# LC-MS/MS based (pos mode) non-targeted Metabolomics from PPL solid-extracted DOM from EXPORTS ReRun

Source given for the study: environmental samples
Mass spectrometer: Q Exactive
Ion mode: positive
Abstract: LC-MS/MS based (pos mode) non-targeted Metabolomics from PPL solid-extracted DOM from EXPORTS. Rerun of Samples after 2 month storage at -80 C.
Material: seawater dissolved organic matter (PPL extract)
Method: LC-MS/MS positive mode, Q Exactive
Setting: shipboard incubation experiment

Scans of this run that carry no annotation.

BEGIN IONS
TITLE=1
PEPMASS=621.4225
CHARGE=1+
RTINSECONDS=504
74.097 100
147.185 8
183.162 41
185.159 11
223.945 3
END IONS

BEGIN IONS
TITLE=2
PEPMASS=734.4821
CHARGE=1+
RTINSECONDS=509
74.097 100
133.855 6
147.185 12
183.162 49
185.159 48
373.916 7
456.005 8
514.550 6
693.805 7
END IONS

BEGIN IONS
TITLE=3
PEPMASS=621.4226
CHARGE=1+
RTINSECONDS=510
74.097 100
147.185 9
183.162 53
185.159 12
224.786 4
END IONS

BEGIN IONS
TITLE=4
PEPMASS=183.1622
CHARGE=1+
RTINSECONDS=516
56.943 13
57.071 4
72.938 22
74.097 45
90.948 10
97.969 11
102.948 6
113.964 100
114.948 4
131.974 45
132.959 6
141.959 11
148.977 4
154.990 5
155.975 20
159.969 24
177.956 10
END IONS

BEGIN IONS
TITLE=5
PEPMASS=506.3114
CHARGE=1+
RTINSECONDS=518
57.071 13
74.097 100
255.878 5
445.738 5
END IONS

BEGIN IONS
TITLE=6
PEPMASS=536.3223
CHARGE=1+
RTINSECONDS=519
50.171 3
57.071 11
74.097 100
157.472 4
219.872 13
END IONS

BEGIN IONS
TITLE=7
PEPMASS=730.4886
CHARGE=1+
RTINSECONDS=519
74.097 100
147.185 13
183.162 86
185.160 16
292.229 4
403.288 3
END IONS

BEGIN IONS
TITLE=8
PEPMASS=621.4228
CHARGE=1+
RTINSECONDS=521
74.097 100
147.185 8
183.162 43
185.160 10
END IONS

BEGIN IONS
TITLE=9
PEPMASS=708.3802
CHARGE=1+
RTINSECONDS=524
53.971 4
57.071 13
74.097 100
445.900 5
END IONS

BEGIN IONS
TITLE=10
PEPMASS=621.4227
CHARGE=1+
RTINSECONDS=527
74.097 100
147.186 10
183.162 53
185.159 9
303.340 6
END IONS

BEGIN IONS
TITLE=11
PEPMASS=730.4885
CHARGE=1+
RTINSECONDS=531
74.097 100
147.185 12
183.162 84
185.159 16
218.116 8
218.141 4
292.226 4
END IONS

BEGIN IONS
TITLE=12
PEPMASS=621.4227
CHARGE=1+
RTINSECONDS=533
74.097 100
147.186 8
183.162 42
185.160 9
END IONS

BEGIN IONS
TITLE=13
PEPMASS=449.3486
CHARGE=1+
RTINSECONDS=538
57.071 12
74.097 100
218.771 4
292.201 3
293.185 4
302.187 8
376.259 90
END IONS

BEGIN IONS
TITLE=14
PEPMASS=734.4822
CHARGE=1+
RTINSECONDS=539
53.968 6
68.896 6
74.097 100
147.185 12
183.162 46
185.159 45
670.483 7
END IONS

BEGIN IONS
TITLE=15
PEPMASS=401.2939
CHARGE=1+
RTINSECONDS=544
57.070 4
74.097 100
147.186 4
183.162 11
303.342 3
END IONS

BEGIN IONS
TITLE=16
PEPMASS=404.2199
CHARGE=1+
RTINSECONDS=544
57.071 8
74.097 100
75.100 13
175.016 10
196.089 5
217.816 37
275.069 6
331.131 19
END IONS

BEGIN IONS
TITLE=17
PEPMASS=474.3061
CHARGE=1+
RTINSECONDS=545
57.071 11
74.097 100
84.032 5
112.935 5
134.116 5
237.857 5
296.791 5
END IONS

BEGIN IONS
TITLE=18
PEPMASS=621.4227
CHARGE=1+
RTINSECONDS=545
74.097 100
147.185 9
183.162 54
185.159 14
303.317 4
END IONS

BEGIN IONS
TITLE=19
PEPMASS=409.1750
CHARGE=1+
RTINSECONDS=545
74.097 25
82.921 7
135.043 6
201.974 6
261.801 6
409.175 100
END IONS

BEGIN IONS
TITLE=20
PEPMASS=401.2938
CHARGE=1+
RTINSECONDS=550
57.070 3
74.097 100
147.185 4
183.162 12
217.013 4
217.039 19
303.333 4
END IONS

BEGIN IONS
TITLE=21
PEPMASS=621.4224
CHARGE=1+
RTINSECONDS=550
74.097 100
147.186 11
183.162 53
185.159 9
END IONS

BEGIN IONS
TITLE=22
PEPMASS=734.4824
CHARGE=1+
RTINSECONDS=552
74.097 100
112.912 5
147.186 15
183.163 42
185.159 44
217.993 20
218.019 12
272.247 5
303.330 9
314.735 5
343.922 5
569.685 5
END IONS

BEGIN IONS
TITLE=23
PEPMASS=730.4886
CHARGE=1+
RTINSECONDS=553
57.071 4
74.097 100
147.186 14
183.162 77
185.159 13
292.232 4
END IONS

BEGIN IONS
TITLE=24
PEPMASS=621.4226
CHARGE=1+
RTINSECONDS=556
74.097 100
147.186 6
183.162 47
185.159 14
END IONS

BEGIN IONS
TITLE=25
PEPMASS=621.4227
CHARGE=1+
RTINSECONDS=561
74.097 100
147.185 9
183.162 49
185.159 11
END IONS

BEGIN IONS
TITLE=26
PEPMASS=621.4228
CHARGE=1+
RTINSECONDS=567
74.097 100
147.186 11
183.162 52
185.159 10
END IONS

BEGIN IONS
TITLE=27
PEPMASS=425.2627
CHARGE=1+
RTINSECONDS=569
57.071 13
74.097 100
75.100 20
419.214 5
END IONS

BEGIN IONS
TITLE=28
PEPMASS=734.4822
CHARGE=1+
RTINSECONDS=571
57.071 4
60.003 4
74.097 100
145.041 4
147.185 8
183.162 42
185.159 34
190.179 5
215.246 4
257.845 4
320.907 4
440.657 4
END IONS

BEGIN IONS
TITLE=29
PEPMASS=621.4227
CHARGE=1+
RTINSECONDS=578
74.097 100
147.186 8
183.162 46
185.159 11
224.815 3
END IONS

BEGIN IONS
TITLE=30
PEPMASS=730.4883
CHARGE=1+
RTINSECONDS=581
74.097 100
147.185 10
183.162 78
185.159 14
220.277 8
294.225 3
END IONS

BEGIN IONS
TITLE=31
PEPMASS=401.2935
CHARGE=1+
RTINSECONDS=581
57.071 5
74.097 100
80.948 3
107.086 4
147.185 4
183.163 14
303.335 4
343.130 7
END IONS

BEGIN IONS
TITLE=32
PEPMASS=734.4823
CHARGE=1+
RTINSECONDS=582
74.097 100
128.080 4
134.143 4
136.104 4
147.186 10
174.822 5
183.163 38
185.159 37
551.906 4
585.884 4
END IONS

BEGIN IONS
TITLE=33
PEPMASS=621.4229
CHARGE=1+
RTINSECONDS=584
74.097 100
147.185 8
183.162 53
185.159 13
END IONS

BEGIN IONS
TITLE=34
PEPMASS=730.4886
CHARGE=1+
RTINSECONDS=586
74.097 100
147.185 13
183.162 75
185.159 17
292.228 5
END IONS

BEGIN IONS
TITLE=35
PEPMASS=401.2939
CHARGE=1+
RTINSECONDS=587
57.071 5
74.097 100
183.162 8
217.233 24
303.336 6
343.132 6
401.290 17
END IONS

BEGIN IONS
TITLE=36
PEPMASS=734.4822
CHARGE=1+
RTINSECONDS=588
57.004 5
57.071 4
72.893 5
74.097 100
104.929 4
147.185 10
183.162 46
185.159 49
303.334 6
470.365 4
END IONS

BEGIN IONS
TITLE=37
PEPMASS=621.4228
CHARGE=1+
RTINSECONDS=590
74.097 100
147.185 8
183.162 47
185.159 13
303.339 4
END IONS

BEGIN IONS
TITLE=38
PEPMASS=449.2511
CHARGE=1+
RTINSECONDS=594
74.097 22
74.101 4
162.840 5
217.871 5
303.328 7
391.245 10
449.250 100
END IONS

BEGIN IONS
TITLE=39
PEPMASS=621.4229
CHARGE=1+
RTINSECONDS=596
74.097 100
147.186 9
183.162 50
185.160 13
219.756 10
END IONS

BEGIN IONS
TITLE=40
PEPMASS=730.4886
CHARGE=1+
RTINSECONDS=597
74.097 96
147.186 13
183.162 100
185.159 17
292.229 5
401.293 3
END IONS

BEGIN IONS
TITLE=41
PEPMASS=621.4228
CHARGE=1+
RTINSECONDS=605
74.097 100
147.185 11
183.162 50
185.158 10
END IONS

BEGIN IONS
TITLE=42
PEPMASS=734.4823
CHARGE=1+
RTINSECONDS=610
74.097 100
140.879 4
147.185 12
183.162 48
185.159 44
251.132 4
679.281 5
END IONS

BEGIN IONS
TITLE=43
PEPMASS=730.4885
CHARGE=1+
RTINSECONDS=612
74.097 100
147.186 11
183.162 88
185.159 17
217.031 20
292.226 5
303.338 4
END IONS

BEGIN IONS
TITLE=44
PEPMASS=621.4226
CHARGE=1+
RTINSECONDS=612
74.097 100
147.186 12
183.162 51
185.159 13
END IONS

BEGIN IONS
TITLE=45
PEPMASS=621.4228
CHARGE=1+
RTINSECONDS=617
74.097 100
147.186 9
183.162 45
185.159 13
217.154 18
303.334 4
END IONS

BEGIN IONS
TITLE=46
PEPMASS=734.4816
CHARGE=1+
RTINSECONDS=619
54.014 3
74.097 100
90.871 4
147.185 13
167.053 4
183.162 43
185.160 43
218.816 9
218.841 12
222.779 4
409.454 4
523.517 4
END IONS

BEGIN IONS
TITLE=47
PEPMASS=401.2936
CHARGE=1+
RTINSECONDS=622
74.097 100
147.185 3
183.163 12
303.337 5
343.130 4
END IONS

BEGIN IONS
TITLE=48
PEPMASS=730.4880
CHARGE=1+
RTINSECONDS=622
74.097 100
147.186 14
183.162 88
185.159 16
292.226 6
294.226 3
303.325 3
END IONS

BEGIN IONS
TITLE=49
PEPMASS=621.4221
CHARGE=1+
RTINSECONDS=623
57.071 3
74.097 100
147.185 10
183.162 55
185.159 11
END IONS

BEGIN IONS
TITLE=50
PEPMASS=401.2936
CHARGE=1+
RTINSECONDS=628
74.097 100
147.186 4
183.162 11
END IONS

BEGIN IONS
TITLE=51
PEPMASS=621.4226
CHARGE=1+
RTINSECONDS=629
74.097 100
147.186 10
183.162 53
185.159 14
217.862 5
217.887 4
END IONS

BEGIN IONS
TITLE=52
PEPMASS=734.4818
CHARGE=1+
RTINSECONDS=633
74.097 100
80.948 3
147.186 11
183.162 46
185.159 45
294.224 3
END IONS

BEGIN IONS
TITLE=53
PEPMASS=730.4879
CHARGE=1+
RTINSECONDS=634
74.097 100
147.186 14
183.162 93
185.159 17
292.229 4
294.225 3
END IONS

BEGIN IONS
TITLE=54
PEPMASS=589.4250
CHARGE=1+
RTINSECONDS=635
74.097 100
217.057 19
531.386 4
END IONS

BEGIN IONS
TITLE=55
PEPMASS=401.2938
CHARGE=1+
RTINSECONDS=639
74.097 100
147.186 3
183.162 10
217.973 4
END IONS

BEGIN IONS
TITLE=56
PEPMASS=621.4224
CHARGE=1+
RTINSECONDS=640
74.097 100
147.186 10
183.162 59
185.159 14
303.343 3
END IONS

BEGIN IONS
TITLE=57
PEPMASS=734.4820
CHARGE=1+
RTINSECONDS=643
74.097 100
80.948 5
94.128 4
147.186 13
183.163 37
184.164 3
185.159 37
321.009 3
408.282 3
535.790 3
628.683 4
END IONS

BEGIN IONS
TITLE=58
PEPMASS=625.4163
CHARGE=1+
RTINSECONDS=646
74.097 100
135.884 3
147.185 8
183.162 25
184.167 3
185.159 36
524.063 3
END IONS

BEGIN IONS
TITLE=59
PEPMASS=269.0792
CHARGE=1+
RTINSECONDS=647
80.949 13
82.946 8
114.111 6
142.939 100
269.078 41
END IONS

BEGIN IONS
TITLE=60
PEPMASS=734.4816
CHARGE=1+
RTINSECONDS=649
74.097 100
147.186 13
183.162 54
184.166 4
185.159 49
219.976 5
294.225 3
END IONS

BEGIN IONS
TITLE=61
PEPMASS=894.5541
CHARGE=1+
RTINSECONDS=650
67.977 4
74.097 90
147.185 13
183.162 100
185.160 33
202.154 4
292.227 11
294.224 7
303.331 6
330.394 3
401.291 16
403.291 28
405.284 4
515.303 3
END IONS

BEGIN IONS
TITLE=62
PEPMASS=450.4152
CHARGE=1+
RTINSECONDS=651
57.071 11
74.097 100
END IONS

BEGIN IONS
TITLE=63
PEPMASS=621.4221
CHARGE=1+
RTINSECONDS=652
74.097 100
147.186 11
183.162 54
185.159 13
322.259 5
340.225 3
340.270 10
358.236 16
END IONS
